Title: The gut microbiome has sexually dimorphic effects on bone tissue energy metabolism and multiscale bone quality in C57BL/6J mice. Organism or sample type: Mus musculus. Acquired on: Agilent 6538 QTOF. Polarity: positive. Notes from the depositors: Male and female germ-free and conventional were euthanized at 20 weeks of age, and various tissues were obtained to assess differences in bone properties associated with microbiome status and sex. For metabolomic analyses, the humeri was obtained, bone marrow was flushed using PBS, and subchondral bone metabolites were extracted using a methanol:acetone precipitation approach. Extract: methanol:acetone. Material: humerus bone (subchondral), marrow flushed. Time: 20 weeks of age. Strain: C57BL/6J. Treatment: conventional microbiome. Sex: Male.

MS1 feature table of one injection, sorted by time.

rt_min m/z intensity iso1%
10.38 161.977 1.5e3 -
10.38 122.080 1.4e3 -
10.40 116.069 1.5e3 -
10.40 158.959 1.3e3 -
10.42 132.899 1.3e3 -
10.45 172.861 2.4e3 -
10.45 102.937 1.4e3 -
10.45 129.098 1.2e3 -
10.47 288.918 1.8e3 -
10.47 116.102 1.1e3 -
10.49 126.097 2.1e3 -
10.49 283.014 1.7e3 -
10.49 186.100 1.6e3 -
10.49 112.109 1.5e3 -
10.49 124.160 1.3e3 -
10.49 124.276 1.0e3 -
10.51 217.097 4.5e3 -
10.51 229.085 1.4e3 -
10.54 124.152 3.1e3 -
10.54 126.997 1.6e3 -
10.54 193.991 8.1e2 -
10.56 153.060 1.3e3 -
10.56 158.946 1.2e3 -
10.58 231.905 2.9e3 -
10.58 353.263 1.4e3 -
10.58 124.175 1.1e3 -
10.63 123.154 1.3e3 -
10.65 101.990 1.4e3 -
10.65 100.988 1.1e3 -
10.65 140.911 1.0e3 -
10.65 126.124 9.5e2 -
10.67 126.097 1.8e3 -
10.67 256.902 1.4e3 -
10.70 139.104 1.6e3 -
10.70 100.939 1.4e3 -
10.70 110.970 1.4e3 -
10.70 124.163 1.3e3 -
10.70 246.857 1.1e3 -
10.74 162.916 2.5e3 -
10.74 305.148 1.7e3 -
